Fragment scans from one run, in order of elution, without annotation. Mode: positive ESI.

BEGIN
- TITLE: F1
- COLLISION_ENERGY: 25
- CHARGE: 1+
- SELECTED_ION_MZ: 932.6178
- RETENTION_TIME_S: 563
M/Z;height
627.5331;100
341.3043;47
203.1791;6
119.0855;4
95.0858;5
81.0703;3
END

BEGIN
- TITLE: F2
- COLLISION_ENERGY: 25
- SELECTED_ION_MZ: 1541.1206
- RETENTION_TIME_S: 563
M/Z;height
1541.1302;3
809.5865;4
808.5828;4
733.5561;4
732.5527;4
185.0765;7
184.0729;100
86.0968;4
END

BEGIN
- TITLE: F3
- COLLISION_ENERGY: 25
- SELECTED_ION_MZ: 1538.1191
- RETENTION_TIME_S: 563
M/Z;height
806.5677;11
732.5523;11
184.0729;100
86.0968;4
END

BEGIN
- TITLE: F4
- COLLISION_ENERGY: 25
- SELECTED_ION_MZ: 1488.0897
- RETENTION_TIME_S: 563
M/Z;height
1488.0974;6
756.5451;17
755.5380;18
754.5341;11
732.5519;6
697.4682;4
696.4645;7
695.4609;5
572.4718;8
571.4688;6
198.0886;4
184.0729;100
146.9815;12
86.0968;9
END

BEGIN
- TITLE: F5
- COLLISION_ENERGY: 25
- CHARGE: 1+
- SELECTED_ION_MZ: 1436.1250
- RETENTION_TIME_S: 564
M/Z;height
733.5555;5
732.5522;5
704.5684;4
185.0764;6
184.0728;100
END

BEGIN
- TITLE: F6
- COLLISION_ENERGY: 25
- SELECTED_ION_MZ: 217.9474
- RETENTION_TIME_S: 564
M/Z;height
214.1825;52
201.1113;72
201.0752;19
183.1010;21
174.0837;87
173.0797;34
159.0641;37
156.0732;100
155.0701;27
137.0950;23
END

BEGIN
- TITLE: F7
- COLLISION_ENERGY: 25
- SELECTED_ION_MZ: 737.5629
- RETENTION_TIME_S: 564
M/Z;height
737.5673;12
552.5059;5
188.0821;9
187.0808;27
186.0775;79
185.0764;57
184.0729;100
86.0968;6
END

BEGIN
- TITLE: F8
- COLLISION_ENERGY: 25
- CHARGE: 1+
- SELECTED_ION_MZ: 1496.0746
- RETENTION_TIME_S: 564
M/Z;height
732.5524;24
184.0729;100
END

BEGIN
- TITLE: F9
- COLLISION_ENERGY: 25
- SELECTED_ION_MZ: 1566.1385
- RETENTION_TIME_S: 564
M/Z;height
783.5707;5
732.5522;3
185.0764;8
184.0728;100
86.0968;4
END

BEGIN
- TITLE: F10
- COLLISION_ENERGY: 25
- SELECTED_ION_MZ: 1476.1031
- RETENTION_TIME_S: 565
M/Z;height
744.5529;9
732.5521;10
478.3278;4
476.3127;9
198.0885;7
184.0728;100
86.0968;8
END

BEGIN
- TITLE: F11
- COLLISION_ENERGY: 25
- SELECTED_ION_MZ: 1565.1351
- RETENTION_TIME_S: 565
M/Z;height
783.5707;8
782.5674;8
185.0764;6
184.0728;100
86.0968;4
END

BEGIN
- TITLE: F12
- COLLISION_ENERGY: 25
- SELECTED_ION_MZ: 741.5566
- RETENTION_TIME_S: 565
M/Z;height
741.5596;4
600.5053;16
185.0764;13
184.0728;100
86.0967;4
END

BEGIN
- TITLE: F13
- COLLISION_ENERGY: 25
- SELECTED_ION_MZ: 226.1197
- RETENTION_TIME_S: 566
M/Z;height
226.1200;54
184.0729;100
124.9997;6
86.0968;8
END

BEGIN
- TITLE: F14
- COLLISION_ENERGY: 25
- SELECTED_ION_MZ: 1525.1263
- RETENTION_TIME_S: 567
M/Z;height
793.5920;6
792.5881;5
732.5521;3
185.0764;9
184.0728;100
86.0968;4
END

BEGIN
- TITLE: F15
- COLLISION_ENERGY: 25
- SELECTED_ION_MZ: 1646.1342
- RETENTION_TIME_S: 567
M/Z;height
759.5711;10
758.5678;11
185.0764;6
184.0729;100
END

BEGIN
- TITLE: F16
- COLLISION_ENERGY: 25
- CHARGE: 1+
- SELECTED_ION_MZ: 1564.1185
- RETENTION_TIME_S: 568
M/Z;height
782.5671;20
184.0727;100
86.0968;4
END

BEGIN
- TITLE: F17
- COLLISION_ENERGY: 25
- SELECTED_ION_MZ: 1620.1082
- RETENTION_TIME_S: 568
M/Z;height
733.5557;10
732.5521;12
185.0765;8
184.0728;100
END

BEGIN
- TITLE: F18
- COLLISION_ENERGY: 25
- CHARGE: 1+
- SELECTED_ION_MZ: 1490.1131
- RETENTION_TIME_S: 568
M/Z;height
1490.1133;5
758.5676;12
732.5524;13
184.0728;100
86.0968;3
END

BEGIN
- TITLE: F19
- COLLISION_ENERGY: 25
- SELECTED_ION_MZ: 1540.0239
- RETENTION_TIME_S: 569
M/Z;height
782.5684;5
758.5683;5
184.0726;100
86.0968;5
END

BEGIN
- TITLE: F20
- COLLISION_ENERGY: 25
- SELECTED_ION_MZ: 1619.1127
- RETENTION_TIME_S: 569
M/Z;height
810.5902;5
809.5869;4
732.5522;9
185.0765;9
184.0728;100
86.0968;3
END

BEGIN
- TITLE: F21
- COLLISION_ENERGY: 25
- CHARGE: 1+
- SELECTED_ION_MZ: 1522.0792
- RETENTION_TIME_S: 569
M/Z;height
758.5674;16
732.5522;7
184.0728;100
END

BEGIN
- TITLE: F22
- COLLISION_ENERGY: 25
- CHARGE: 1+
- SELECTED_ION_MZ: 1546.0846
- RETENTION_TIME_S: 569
M/Z;height
782.5665;18
185.0764;4
184.0729;100
86.0968;4
END

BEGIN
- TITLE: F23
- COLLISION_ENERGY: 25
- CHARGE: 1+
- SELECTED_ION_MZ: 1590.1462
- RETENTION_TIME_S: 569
M/Z;height
808.5834;9
782.5674;9
184.0728;100
86.0968;4
END

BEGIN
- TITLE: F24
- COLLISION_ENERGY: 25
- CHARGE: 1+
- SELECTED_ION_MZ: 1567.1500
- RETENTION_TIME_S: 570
M/Z;height
809.5866;6
808.5836;6
759.5715;5
758.5678;6
185.0765;6
184.0728;100
86.0968;4
END

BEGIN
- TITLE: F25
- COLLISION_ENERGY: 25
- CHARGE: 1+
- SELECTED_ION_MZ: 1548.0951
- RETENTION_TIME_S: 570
M/Z;height
758.5675;21
184.0728;100
END

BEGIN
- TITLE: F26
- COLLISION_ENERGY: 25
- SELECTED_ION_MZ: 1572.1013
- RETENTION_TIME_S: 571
M/Z;height
808.5841;8
782.5666;12
781.5536;3
184.0729;100
86.0968;4
END

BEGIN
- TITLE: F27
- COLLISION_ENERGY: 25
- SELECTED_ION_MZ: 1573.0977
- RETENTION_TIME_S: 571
M/Z;height
809.5865;5
808.5842;4
783.5703;7
782.5663;7
185.0765;7
184.0729;100
86.0968;4
END

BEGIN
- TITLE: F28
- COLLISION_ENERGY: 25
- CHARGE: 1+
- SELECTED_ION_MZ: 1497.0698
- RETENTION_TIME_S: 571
M/Z;height
733.5561;11
732.5527;12
185.0765;8
184.0729;100
END

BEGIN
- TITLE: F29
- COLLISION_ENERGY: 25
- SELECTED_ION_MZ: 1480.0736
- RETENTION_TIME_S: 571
M/Z;height
758.5675;22
184.0729;100
END

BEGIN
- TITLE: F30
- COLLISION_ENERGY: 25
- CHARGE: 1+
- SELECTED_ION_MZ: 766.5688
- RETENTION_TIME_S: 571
M/Z;height
766.5801;3
625.5099;27
577.5181;11
184.0729;100
86.0968;3
END

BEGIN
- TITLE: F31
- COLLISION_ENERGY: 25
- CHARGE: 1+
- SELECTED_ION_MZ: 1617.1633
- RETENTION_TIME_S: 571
M/Z;height
809.5864;10
808.5834;10
185.0764;6
184.0728;100
86.0968;4
END

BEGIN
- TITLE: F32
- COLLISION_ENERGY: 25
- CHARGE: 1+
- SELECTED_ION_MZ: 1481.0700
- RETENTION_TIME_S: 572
M/Z;height
759.5713;11
758.5676;10
185.0765;7
184.0728;100
END

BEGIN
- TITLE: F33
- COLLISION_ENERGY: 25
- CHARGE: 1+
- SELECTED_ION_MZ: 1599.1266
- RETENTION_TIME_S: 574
M/Z;height
809.5864;6
808.5834;6
791.5759;5
790.5725;5
185.0764;6
184.0728;100
86.0968;4
END

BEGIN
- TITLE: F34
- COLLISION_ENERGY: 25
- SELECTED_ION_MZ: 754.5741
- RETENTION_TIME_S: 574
M/Z;height
695.4608;20
571.4683;33
549.4868;11
184.0729;100
146.9814;33
86.0968;13
END

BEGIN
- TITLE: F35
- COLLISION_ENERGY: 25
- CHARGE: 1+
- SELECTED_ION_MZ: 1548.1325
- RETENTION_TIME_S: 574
M/Z;height
790.5726;11
758.5674;13
184.0728;100
86.0968;4
END

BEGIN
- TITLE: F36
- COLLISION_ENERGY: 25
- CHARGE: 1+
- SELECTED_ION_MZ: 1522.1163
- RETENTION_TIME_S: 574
M/Z;height
790.5726;9
732.5522;10
184.0727;100
86.0968;4
END

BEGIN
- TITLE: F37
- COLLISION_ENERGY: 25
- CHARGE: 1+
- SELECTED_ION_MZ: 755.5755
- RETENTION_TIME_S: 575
M/Z;height
696.4637;20
572.4719;33
571.4681;4
550.4901;10
185.0765;13
184.0729;100
146.9814;34
86.0967;13
END

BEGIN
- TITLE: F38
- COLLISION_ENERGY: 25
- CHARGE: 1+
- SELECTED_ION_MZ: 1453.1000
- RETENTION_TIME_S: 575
M/Z;height
1453.1006;5
733.5558;7
732.5525;7
721.5556;7
720.5525;7
185.0764;7
184.0728;100
86.0968;3
END

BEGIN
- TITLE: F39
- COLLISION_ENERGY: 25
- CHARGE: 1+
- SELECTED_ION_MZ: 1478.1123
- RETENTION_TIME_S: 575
M/Z;height
1478.1127;4
758.5673;12
720.5521;12
184.0727;100
86.0967;3
END

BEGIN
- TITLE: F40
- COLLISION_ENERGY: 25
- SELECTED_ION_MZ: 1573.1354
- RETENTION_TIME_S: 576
M/Z;height
791.5753;6
790.5720;5
783.5703;6
782.5654;7
185.0764;6
184.0728;100
86.0967;5
END

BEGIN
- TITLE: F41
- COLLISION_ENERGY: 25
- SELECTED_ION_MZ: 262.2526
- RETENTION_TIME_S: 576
M/Z;height
262.2521;100
82.0655;1
END

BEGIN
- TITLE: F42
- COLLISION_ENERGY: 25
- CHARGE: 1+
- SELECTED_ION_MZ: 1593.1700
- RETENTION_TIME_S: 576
M/Z;height
835.6023;6
834.5994;6
759.5713;5
758.5680;6
185.0765;6
184.0728;100
86.0968;4
END

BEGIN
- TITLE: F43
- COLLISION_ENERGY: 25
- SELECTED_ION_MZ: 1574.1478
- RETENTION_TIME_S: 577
M/Z;height
816.5881;8
758.5674;8
184.0728;100
86.0968;4
END

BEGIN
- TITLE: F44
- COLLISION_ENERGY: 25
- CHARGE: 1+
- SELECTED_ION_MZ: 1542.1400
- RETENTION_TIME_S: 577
M/Z;height
1542.1399;3
784.5824;7
758.5678;7
185.0765;5
184.0728;100
86.0968;4
END

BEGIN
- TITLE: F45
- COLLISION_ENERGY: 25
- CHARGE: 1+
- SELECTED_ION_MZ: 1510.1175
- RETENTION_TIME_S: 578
M/Z;height
790.5725;11
720.5524;11
184.0728;100
86.0968;4
END

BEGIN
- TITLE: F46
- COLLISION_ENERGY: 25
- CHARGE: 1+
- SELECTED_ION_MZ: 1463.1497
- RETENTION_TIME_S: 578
M/Z;height
758.5678;10
705.5889;5
184.0727;100
86.0968;3
END

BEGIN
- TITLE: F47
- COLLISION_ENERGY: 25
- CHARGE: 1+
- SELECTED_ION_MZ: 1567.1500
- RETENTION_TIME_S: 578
M/Z;height
1567.1475;3
809.5864;5
808.5834;5
759.5707;5
758.5676;5
185.0764;6
184.0727;100
86.0967;4
END

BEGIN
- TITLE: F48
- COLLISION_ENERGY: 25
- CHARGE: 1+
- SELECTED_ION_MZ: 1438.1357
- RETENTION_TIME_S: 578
M/Z;height
733.5557;6
732.5526;6
705.5882;3
185.0764;7
184.0728;100
END

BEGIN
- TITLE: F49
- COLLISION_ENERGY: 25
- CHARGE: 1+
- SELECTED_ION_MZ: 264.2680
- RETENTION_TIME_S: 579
M/Z;height
264.2679;100
82.0655;1
END

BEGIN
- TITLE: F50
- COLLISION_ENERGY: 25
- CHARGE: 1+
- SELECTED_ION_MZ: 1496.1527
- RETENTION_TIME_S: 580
M/Z;height
791.5759;6
790.5727;5
185.0765;7
184.0728;100
86.0968;4
END

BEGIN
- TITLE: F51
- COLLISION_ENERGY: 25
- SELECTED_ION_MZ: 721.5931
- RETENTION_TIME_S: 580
M/Z;height
185.0764;15
184.0728;100
86.0967;3
END

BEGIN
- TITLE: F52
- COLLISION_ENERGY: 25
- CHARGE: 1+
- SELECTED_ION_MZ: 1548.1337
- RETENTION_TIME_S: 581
M/Z;height
790.5728;9
758.5676;9
184.0728;100
86.0968;4
END

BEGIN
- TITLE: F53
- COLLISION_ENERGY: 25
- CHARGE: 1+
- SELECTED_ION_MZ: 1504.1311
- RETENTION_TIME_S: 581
M/Z;height
1504.1273;4
784.5837;3
758.5677;9
746.5681;9
184.0728;100
86.0968;4
END

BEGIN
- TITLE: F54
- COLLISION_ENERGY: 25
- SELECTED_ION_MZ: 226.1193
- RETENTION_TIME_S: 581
M/Z;height
226.1201;55
184.0730;100
124.9997;5
86.0968;6
END

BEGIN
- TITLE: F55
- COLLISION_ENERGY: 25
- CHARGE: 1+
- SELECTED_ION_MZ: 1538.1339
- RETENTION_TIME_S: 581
M/Z;height
1538.1282;6
780.5502;47
721.4724;20
597.4842;26
575.5026;7
198.0885;5
185.0765;7
184.0729;100
146.9815;18
86.0968;13
END

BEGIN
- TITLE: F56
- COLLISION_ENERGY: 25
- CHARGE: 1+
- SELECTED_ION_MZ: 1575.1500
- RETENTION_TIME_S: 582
M/Z;height
817.5916;5
816.5882;4
759.5710;4
758.5677;5
185.0764;6
184.0728;100
86.0968;4
END

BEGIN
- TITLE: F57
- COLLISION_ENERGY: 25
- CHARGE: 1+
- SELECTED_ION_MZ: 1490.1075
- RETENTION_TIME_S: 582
M/Z;height
1490.1184;3
758.5678;9
732.5527;9
184.0728;100
86.0968;3
END

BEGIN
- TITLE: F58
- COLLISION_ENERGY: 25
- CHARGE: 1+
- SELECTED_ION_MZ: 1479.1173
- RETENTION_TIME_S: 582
M/Z;height
1479.1168;5
759.5714;5
758.5677;5
721.5563;5
720.5522;5
549.4868;4
185.0765;7
184.0728;100
86.0968;3
END

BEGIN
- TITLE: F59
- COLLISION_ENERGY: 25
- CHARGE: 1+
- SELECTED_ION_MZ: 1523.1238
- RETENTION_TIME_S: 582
M/Z;height
791.5759;3
732.5522;3
185.0764;9
184.0728;100
86.0968;4
END

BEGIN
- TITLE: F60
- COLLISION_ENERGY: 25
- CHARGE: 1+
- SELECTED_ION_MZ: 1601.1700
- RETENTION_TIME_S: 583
M/Z;height
817.5917;6
816.5886;5
785.5869;5
784.5836;5
185.0764;6
184.0727;100
86.0968;4
END

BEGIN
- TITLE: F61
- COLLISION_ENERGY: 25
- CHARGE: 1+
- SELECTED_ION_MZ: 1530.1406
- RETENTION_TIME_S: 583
M/Z;height
1530.1427;4
784.5831;10
746.5677;10
184.0728;100
86.0968;4
END

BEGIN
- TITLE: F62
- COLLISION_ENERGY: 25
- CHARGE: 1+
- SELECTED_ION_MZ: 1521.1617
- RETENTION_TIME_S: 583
M/Z;height
816.5878;7
705.5884;3
185.0764;5
184.0728;100
86.0968;4
END

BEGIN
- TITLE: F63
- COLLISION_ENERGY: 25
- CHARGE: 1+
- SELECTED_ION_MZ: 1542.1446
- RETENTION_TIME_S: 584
M/Z;height
1542.1442;3
784.5833;12
758.5676;11
184.0728;100
86.0968;4
END

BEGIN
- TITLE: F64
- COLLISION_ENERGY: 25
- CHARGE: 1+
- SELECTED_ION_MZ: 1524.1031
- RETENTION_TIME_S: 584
M/Z;height
784.5835;11
758.5679;3
184.0728;100
86.0968;3
END

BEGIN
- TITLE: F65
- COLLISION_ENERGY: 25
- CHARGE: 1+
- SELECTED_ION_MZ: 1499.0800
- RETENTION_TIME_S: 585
M/Z;height
759.5712;11
758.5677;10
185.0764;7
184.0728;100
86.0968;3
END

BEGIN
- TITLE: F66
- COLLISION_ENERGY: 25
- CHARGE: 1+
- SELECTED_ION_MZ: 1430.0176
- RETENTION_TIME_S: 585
M/Z;height
740.5242;3
690.5406;9
599.5018;100
549.4865;99
313.2729;27
239.2366;4
203.1788;3
184.0729;34
95.0858;3
END

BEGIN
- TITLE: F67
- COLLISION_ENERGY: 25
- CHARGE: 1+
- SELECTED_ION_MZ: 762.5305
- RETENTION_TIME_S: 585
M/Z;height
719.4591;3
621.4835;10
577.5178;21
186.0775;9
185.0765;9
184.0729;100
164.0079;5
86.0968;3
END

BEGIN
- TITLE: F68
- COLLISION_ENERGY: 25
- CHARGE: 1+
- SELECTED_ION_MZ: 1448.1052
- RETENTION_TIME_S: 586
M/Z;height
1448.1018;3
758.5676;12
690.5419;10
184.0728;100
86.0968;3
END

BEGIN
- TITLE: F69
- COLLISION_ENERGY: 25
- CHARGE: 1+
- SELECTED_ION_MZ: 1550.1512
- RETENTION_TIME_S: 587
M/Z;height
792.5882;13
758.5676;7
184.0728;100
86.0968;4
END

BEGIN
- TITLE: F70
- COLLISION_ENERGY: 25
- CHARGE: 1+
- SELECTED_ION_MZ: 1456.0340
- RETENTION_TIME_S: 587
M/Z;height
766.5707;5
690.5416;8
625.5177;19
599.5020;89
575.5021;100
549.4867;14
339.2891;4
313.2730;23
203.1791;3
184.0729;64
95.0858;4
END

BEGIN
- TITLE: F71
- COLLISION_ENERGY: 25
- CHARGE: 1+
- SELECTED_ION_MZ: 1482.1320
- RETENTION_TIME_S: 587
M/Z;height
792.5884;15
690.5422;7
625.5177;4
600.5059;4
599.5023;3
575.5027;4
184.0729;100
86.0968;3
END

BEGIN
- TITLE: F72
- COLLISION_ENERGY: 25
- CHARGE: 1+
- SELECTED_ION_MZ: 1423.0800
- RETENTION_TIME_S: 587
M/Z;height
1423.0903;5
733.5560;8
732.5527;7
691.5452;6
690.5422;6
185.0765;7
184.0729;100
86.0968;3
END

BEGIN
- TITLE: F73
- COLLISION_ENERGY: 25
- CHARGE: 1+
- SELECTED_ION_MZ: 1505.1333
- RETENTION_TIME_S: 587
M/Z;height
1505.1329;4
785.5875;4
784.5837;3
721.5564;3
720.5530;3
185.0766;6
184.0729;100
86.0968;4
END

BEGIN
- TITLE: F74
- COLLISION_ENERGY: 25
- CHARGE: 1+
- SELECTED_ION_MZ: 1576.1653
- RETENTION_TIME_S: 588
M/Z;height
792.5883;13
784.5832;7
184.0728;100
86.0968;4
END

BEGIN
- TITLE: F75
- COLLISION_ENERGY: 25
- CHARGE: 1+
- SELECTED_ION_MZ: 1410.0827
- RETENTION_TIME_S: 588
M/Z;height
1410.0873;4
720.5525;12
690.5421;11
184.0729;100
END

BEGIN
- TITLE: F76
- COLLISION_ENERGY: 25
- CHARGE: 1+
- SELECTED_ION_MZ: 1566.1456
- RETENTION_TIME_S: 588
M/Z;height
1566.1479;3
808.5826;6
758.5676;6
184.0728;100
86.0968;4
END

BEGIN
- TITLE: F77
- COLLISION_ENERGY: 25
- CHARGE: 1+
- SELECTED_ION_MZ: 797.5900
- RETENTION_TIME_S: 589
M/Z;height
797.5875;6
185.0765;13
184.0728;100
86.0968;4
END

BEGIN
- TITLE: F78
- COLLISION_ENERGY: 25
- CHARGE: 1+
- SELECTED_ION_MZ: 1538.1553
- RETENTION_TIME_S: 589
M/Z;height
818.6034;4
792.5884;8
746.5683;4
184.0728;100
86.0968;4
END

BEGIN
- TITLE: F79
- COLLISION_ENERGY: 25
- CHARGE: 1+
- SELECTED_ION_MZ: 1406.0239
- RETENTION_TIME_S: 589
M/Z;height
716.5562;7
690.5419;20
575.5021;61
549.4867;52
184.0729;100
END

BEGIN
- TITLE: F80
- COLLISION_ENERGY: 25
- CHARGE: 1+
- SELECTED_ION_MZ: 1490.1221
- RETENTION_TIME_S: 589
M/Z;height
1490.1147;4
758.5675;11
732.5524;10
184.0728;100
86.0968;3
END

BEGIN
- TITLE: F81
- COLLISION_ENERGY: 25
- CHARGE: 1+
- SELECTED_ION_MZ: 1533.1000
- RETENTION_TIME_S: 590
M/Z;height
793.5922;6
792.5886;6
626.5213;32
625.5178;37
340.2926;3
339.2890;10
185.0766;9
184.0729;100
86.0968;4
END

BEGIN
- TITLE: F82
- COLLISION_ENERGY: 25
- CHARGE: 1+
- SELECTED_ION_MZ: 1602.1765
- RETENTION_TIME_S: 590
M/Z;height
818.6038;11
784.5832;6
184.0728;100
86.0968;4
END

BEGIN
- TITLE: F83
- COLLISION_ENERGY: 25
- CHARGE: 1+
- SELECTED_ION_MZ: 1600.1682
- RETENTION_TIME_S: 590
M/Z;height
816.5875;4
808.5834;5
792.5885;9
784.5835;3
184.0728;100
86.0968;4
END

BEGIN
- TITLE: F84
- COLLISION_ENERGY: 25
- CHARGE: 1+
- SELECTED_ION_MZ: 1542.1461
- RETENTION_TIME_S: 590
M/Z;height
1542.1436;4
784.5834;11
758.5677;11
184.0729;100
86.0968;4
END

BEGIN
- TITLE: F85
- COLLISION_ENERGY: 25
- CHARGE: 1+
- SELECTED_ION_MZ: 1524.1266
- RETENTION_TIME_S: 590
M/Z;height
792.5884;9
758.5679;5
732.5526;5
184.0728;100
86.0968;3
END

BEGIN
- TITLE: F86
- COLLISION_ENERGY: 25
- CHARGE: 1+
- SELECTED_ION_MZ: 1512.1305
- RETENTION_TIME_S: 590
M/Z;height
792.5882;13
720.5523;7
184.0728;100
86.0968;4
END

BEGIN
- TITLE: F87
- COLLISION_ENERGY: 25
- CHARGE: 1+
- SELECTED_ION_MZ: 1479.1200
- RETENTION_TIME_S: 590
M/Z;height
1479.1180;4
759.5712;6
758.5677;5
721.5555;5
720.5532;5
185.0765;7
184.0728;100
86.0968;3
END

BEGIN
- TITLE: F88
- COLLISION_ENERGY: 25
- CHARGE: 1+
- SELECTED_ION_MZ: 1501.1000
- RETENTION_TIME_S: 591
M/Z;height
785.5876;6
784.5839;8
185.0764;6
184.0728;100
86.0968;3
END

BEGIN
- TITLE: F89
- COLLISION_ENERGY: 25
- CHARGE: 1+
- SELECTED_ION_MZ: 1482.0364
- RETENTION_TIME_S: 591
M/Z;height
792.5883;15
690.5422;7
625.5175;48
575.5022;44
339.2888;10
184.0729;100
86.0968;3
END

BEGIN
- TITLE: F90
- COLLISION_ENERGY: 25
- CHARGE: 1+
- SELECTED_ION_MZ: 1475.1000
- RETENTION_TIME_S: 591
M/Z;height
1475.1215;3
785.5866;4
784.5836;3
759.5709;4
758.5676;4
691.5455;3
690.5415;3
185.0764;6
184.0728;100
86.0968;3
END

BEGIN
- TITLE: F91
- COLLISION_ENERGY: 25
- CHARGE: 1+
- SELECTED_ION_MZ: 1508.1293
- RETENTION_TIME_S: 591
M/Z;height
818.6040;8
792.5884;8
690.5422;4
651.5330;3
184.0729;100
86.0968;3
END

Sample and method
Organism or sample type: Homo sapiens
Instrument: ABI Sciex 6600 TripleTOF
Material: Cultured cells
Strain: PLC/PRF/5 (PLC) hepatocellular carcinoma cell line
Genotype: wild type
Run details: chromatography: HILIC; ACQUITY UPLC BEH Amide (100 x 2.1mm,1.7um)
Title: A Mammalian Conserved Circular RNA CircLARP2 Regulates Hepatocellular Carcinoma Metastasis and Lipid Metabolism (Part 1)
